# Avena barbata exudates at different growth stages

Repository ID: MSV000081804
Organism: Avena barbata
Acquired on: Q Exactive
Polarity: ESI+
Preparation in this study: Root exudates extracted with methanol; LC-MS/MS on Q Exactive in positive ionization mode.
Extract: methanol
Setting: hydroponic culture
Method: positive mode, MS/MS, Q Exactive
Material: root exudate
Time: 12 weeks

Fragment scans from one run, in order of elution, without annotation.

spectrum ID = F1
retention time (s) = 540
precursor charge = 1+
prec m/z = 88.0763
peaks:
70.0662=27; 72.0454=7; 72.0818=28; 88.0766=100
$$$$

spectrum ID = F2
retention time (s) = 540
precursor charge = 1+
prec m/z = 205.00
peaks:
57.0710=4; 78.9531=4; 116.0535=3; 119.9794=20;
121.9669=2; 122.9426=3; 140.9530=5; 142.0355=33;
149.0240=39; 158.9634=3; 160.0461=7; 163.9690=100;
181.9797=55; 204.9965=3
$$$$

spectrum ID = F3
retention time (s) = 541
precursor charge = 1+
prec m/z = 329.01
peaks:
98.9850=100; 104.9930=16; 174.9929=36; 176.9895=17;
247.0049=13; 251.0011=7; 252.9978=12; 329.0062=4
$$$$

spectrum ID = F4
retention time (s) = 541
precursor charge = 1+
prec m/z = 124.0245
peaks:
101.0092=13; 111.0214=8; 119.0197=100; 120.0204=11
$$$$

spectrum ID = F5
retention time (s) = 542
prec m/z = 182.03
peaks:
56.9660=2; 98.9762=88; 99.9795=5; 116.9867=100;
117.9899=5; 134.9971=86; 136.0007=5; 140.0026=8;
142.0353=2; 153.0077=10; 158.0132=14; 159.0171=2;
160.0462=2
$$$$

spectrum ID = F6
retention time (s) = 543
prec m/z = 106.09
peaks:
58.0663=14; 70.0662=63; 88.0767=96; 89.0844=3;
106.0871=100
$$$$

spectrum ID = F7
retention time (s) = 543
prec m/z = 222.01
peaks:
98.9762=53; 116.9866=67; 134.9971=52; 140.0025=53;
149.0241=5; 153.0074=7; 158.0132=100; 176.0237=10;
177.0549=3; 180.9792=24; 198.9899=25
$$$$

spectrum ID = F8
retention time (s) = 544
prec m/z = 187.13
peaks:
83.0865=8; 88.0225=68; 104.9931=77; 105.0491=3;
129.0665=5; 130.9391=2; 142.0690=4; 187.1271=100
$$$$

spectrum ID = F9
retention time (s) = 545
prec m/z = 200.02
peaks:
74.0975=31; 98.9762=38; 100.0766=10; 116.9731=19;
116.9866=44; 118.9681=8; 131.9960=13; 133.9913=7;
134.9971=38; 152.9699=6; 157.9754=32; 158.0129=10;
159.9705=16; 175.9641=5; 175.9859=100; 176.9890=10;
177.0078=8; 177.9813=55
$$$$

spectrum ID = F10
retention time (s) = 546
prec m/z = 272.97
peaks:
50.0201=3; 54.9420=2; 69.0703=3; 83.0965=3;
86.0343=3; 98.9762=5; 107.9678=4; 116.9868=6;
134.9974=4; 203.0331=29; 268.7490=3; 272.9709=100
$$$$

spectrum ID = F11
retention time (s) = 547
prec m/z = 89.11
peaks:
55.0554=7; 70.0662=13; 72.0455=16; 72.0818=100;
73.0658=5; 73.0850=3
$$$$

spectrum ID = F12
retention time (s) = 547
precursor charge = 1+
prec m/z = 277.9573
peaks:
57.0711=3; 104.9932=100; 149.0240=25; 157.0503=10
$$$$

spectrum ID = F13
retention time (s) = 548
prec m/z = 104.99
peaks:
58.0663=16; 70.0662=70; 86.0610=2; 88.0767=100
$$$$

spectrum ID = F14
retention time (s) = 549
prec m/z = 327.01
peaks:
98.9850=100; 174.9928=71; 251.0011=28; 322.9361=3;
327.0102=4
$$$$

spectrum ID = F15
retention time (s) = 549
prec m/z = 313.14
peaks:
91.0552=100; 92.0586=5; 98.9762=5; 116.9867=3;
149.0240=56; 205.0863=4; 271.9413=9; 272.9706=12;
289.9516=53; 290.9540=3; 307.9621=21
$$$$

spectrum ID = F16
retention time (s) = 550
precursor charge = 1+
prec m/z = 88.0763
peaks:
55.0553=1; 70.0661=25; 72.0454=6; 72.0818=35;
88.0766=100
$$$$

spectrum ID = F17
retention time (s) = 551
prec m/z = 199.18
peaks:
74.0974=23; 98.9761=18; 100.0765=8; 111.1175=3;
116.9728=15; 116.9865=22; 131.9959=12; 134.9969=19;
140.0020=2; 152.9698=4; 157.9751=34; 158.0127=6;
175.9639=7; 175.9858=100; 176.0234=3; 176.9881=5;
177.0076=4; 199.1813=25
$$$$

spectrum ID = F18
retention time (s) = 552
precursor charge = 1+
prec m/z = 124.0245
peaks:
101.0092=12; 111.0215=9; 119.0196=100; 120.0205=9
$$$$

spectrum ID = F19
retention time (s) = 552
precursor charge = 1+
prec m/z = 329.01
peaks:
98.9851=100; 104.9930=13; 174.9929=35; 176.9897=15;
247.0049=9; 251.0014=6; 252.9985=13; 329.0060=4
$$$$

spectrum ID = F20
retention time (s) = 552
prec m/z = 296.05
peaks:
66.0174=3; 88.0767=22; 184.0199=100; 207.2241=4;
209.0464=4; 218.1957=4; 232.9648=7; 240.0834=49;
249.8995=4; 249.9738=8; 250.9884=17; 269.0367=14;
273.9745=34; 291.9848=43
$$$$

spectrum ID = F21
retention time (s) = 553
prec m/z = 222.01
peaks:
98.9762=64; 116.9866=70; 134.9971=64; 140.0024=54;
149.0234=6; 153.0077=5; 158.0131=100; 159.0167=3;
176.0236=11; 180.9790=23; 198.9896=27
$$$$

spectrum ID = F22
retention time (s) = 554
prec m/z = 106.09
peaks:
58.0663=25; 70.0662=48; 88.0767=80; 89.0846=2;
106.0871=100
$$$$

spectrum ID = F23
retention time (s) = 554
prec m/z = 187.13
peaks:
83.0865=8; 88.0225=76; 104.9931=58; 105.0488=2;
142.0690=4; 187.1270=100
$$$$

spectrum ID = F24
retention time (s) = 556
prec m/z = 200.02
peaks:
74.0975=48; 98.9762=43; 100.0766=16; 116.9734=19;
116.9866=48; 118.9682=7; 131.9958=13; 133.9913=5;
134.9971=45; 153.0078=6; 157.9753=38; 158.0129=9;
159.9708=17; 175.9642=7; 175.9859=100; 176.9874=10;
177.0078=6; 177.9813=58
$$$$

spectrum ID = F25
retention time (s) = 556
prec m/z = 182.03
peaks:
98.9762=89; 99.9793=5; 116.9867=100; 117.9900=5;
134.9971=84; 136.0005=4; 140.0024=9; 153.0077=10;
158.0131=14
$$$$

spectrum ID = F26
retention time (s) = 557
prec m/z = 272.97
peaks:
58.9795=2; 98.9769=3; 134.9972=2; 203.0339=17;
272.9707=100
$$$$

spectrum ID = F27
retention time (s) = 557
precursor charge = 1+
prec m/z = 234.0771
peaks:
88.0226=7; 112.0740=17; 144.9936=73; 173.0814=6;
179.1077=3; 210.8997=8; 217.1078=32; 234.0778=100
$$$$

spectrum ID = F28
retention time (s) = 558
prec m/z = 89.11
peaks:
55.0554=3; 70.0661=13; 72.0454=15; 72.0818=100;
73.0850=2
$$$$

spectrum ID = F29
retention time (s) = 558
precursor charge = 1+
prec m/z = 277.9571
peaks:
57.0709=4; 104.9931=100; 149.0239=35; 157.0502=15
$$$$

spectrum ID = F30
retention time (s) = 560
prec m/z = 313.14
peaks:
91.0551=100; 92.0585=5; 98.9766=3; 149.0239=56;
205.0869=4; 271.9408=6; 272.9707=18; 289.9516=34;
290.9541=3; 307.9622=15
$$$$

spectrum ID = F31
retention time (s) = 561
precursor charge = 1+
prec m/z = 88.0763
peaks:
55.0553=1; 68.0506=1; 70.0662=25; 72.0454=7;
72.0818=36; 88.0766=100
$$$$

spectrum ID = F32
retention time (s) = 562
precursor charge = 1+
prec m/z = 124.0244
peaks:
101.0091=11; 111.0212=9; 119.0196=100; 120.0204=9
$$$$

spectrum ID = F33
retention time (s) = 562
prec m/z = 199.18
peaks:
69.0705=2; 74.0975=34; 98.9762=21; 100.0765=11;
111.1176=4; 116.9728=16; 116.9865=25; 131.9958=14;
134.9970=20; 152.9695=3; 157.9752=35; 158.0130=7;
175.9641=7; 175.9858=100; 176.0214=3; 176.9860=4;
177.0053=4; 199.1813=34
$$$$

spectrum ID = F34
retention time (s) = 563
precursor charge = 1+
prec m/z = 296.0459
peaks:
77.0737=4; 88.0767=25; 184.0201=100; 221.9764=4;
240.0826=40; 249.8972=5; 249.9728=10; 250.9872=17;
269.0356=7; 273.9736=21; 291.9836=23
$$$$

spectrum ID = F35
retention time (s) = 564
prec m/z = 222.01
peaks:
98.9761=67; 116.9866=77; 134.9970=59; 140.0023=54;
149.0235=5; 153.0078=6; 158.0130=100; 176.0236=12;
180.9789=24; 181.0288=4; 198.9896=20
$$$$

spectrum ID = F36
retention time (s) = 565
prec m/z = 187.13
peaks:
83.0864=11; 88.0225=75; 104.9931=50; 105.0488=4;
130.9393=2; 142.0690=4; 187.1270=100
$$$$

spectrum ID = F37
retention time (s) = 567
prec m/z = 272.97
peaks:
58.9758=3; 83.8872=2; 170.9599=3; 172.0911=3;
203.0329=16; 272.9706=100
$$$$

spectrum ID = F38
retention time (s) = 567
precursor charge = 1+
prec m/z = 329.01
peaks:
84.0819=2; 98.9850=100; 104.9929=5; 174.9929=35;
176.9897=15; 247.0039=5; 251.0001=8; 252.9980=15;
329.0063=3
$$$$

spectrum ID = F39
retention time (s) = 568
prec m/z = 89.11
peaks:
55.0554=2; 70.0662=13; 72.0454=17; 72.0818=100;
73.0851=2
$$$$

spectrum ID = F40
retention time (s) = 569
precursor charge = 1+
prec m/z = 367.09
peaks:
59.0615=100; 60.0567=17; 309.0420=10
$$$$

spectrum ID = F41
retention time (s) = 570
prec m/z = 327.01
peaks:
98.9850=100; 174.9928=67; 251.0013=23; 327.0100=5
$$$$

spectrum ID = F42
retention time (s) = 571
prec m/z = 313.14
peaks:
91.0551=100; 92.0584=5; 98.9765=2; 149.0240=55;
150.0274=3; 205.0869=5; 249.0022=2; 271.9410=4;
272.9707=12; 289.9517=25; 307.9624=12
$$$$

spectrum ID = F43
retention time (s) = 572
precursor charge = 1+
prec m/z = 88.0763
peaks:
70.0662=25; 71.0696=1; 72.0454=9; 72.0818=34;
88.0766=100
$$$$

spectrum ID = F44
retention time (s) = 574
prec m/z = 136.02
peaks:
55.0189=1; 59.0500=1; 63.0274=37; 64.0306=1;
65.0231=3; 73.0294=38; 74.0328=2; 136.0221=100
$$$$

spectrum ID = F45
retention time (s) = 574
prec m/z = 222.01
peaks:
98.9762=80; 116.9866=83; 134.9971=54; 140.0024=50;
149.0236=6; 153.0077=6; 158.0131=100; 176.0235=12;
177.0553=2; 180.9790=27; 198.9895=21
$$$$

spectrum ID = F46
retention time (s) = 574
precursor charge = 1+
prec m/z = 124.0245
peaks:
81.0458=5; 101.0092=12; 111.0211=11; 119.0197=100;
120.0206=7
$$$$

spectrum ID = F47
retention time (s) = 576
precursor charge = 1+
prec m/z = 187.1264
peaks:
83.0866=11; 88.0225=90; 104.9930=49; 105.0486=3;
142.0688=4; 187.1270=100
$$$$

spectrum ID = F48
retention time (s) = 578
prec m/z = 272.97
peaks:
59.0221=2; 62.0203=2; 62.9471=2; 72.0817=2;
80.0435=2; 98.9768=3; 169.1721=2; 203.0331=12;
237.2939=3; 272.9708=100
$$$$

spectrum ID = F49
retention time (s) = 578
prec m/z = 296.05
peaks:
53.9941=3; 88.0767=17; 114.9520=4; 135.8908=3;
184.0200=100; 206.0947=4; 232.9639=5; 240.0823=50;
250.9884=20; 269.0355=4; 273.9743=8; 291.9835=7
$$$$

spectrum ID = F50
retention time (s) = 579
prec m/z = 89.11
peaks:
55.0553=2; 70.0662=14; 72.0454=17; 72.0818=100;
73.0850=3
$$$$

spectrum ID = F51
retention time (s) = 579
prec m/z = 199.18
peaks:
69.0710=5; 74.0975=47; 98.9762=21; 100.0765=15;
111.1175=4; 116.9729=15; 116.9866=27; 131.9960=14;
134.9971=22; 140.0025=4; 157.9753=35; 158.0128=7;
158.9742=3; 175.9641=7; 175.9859=100; 176.0233=5;
176.9849=5; 199.1814=46
$$$$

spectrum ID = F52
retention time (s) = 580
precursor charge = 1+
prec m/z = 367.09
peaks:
59.0615=100; 60.0567=12; 309.0423=11
$$$$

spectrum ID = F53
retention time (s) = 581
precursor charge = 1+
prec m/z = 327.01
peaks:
98.9850=100; 174.9928=58; 251.0006=22; 327.0092=3
$$$$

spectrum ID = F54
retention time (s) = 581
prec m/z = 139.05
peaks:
56.9659=8; 71.9529=4; 95.0612=4; 98.9761=79;
116.9865=100; 121.0402=16; 134.9969=86; 139.0506=31
$$$$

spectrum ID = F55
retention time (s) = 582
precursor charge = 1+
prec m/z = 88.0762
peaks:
55.0554=1; 70.0661=24; 71.0695=1; 72.0454=7;
72.0818=35; 88.0766=100
$$$$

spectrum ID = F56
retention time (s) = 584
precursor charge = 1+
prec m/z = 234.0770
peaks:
57.0709=2; 88.0223=7; 112.0739=15; 132.8368=2;
144.9934=77; 173.0811=4; 179.1073=3; 210.8996=4;
215.1033=2; 217.1077=32; 234.0776=100
$$$$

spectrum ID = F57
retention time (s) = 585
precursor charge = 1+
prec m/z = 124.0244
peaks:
101.0091=11; 111.0210=10; 119.0195=100; 120.0206=12
$$$$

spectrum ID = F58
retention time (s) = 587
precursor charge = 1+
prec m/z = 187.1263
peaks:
83.0864=11; 88.0224=83; 104.9930=53; 105.0489=3;
142.0690=4; 187.1269=100
$$$$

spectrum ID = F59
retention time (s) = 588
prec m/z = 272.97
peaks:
58.0768=2; 65.0013=2; 203.0333=13; 272.9704=100
$$$$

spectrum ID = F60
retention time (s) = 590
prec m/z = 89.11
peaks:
55.0554=2; 70.0662=15; 72.0454=19; 72.0818=100;
73.0851=2
$$$$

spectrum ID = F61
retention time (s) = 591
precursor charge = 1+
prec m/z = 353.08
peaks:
59.0615=100; 60.0567=9; 103.0762=4; 198.9898=3;
271.9406=3; 289.9511=13; 307.9618=4; 309.0420=7;
321.9206=8; 330.9209=43
$$$$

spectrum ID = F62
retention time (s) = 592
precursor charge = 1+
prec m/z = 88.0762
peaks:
70.0661=24; 72.0454=7; 72.0818=29; 88.0766=100
$$$$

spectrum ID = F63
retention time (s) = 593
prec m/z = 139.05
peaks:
56.9659=8; 71.9529=4; 95.0612=4; 98.9761=86;
116.9866=100; 121.0402=17; 134.9970=79; 139.0507=34
$$$$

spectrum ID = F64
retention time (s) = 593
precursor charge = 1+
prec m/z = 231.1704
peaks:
100.0765=100; 101.0796=3; 129.0552=3; 132.1024=14;
231.1710=36
$$$$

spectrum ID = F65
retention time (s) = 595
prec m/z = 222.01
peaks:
98.9762=63; 116.9866=76; 134.9970=58; 140.0023=52;
149.0244=5; 153.0075=6; 158.0130=100; 176.0238=14;
180.9788=27; 181.0288=5; 198.9895=21
$$$$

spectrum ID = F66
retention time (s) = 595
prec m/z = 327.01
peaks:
98.9850=100; 174.9928=69; 251.0010=28; 327.0084=3
$$$$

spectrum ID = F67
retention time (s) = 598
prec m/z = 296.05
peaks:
54.0576=3; 88.0764=17; 184.0199=100; 240.0829=48;
242.7561=4; 250.9888=19; 269.0356=9; 273.9726=6;
291.9845=14
$$$$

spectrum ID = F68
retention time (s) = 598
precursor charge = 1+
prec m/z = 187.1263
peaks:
83.0865=13; 88.0225=86; 104.9931=49; 105.0488=2;
142.0687=4; 187.1269=100
$$$$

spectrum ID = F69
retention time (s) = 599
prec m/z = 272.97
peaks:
116.9865=2; 129.9082=2; 203.0333=11; 203.8711=3;
272.9707=100
$$$$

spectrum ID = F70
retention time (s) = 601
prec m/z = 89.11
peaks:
70.0661=13; 72.0454=17; 72.0818=100; 73.0852=2
$$$$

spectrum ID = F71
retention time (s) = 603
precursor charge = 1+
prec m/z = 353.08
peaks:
59.0615=100; 60.0567=11; 103.0761=3; 198.9897=3;
289.9514=13; 307.9629=6; 309.0414=11; 321.9208=12;
330.9212=57
$$$$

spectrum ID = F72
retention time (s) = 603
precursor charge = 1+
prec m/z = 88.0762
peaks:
70.0661=26; 71.0693=1; 72.0454=8; 72.0818=32;
88.0766=100
$$$$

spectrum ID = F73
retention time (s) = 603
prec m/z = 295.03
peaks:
67.9831=9; 78.8731=11; 88.0766=19; 154.1228=11;
157.0499=47; 184.0197=100; 203.0911=12; 240.0828=42;
250.9878=43; 269.0351=20; 271.7318=14
$$$$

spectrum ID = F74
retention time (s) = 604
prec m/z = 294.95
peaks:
93.8893=2; 175.7962=3; 184.0198=27; 208.1732=3;
240.0823=14; 250.9874=5; 252.9118=4; 269.0369=5;
294.9525=100
$$$$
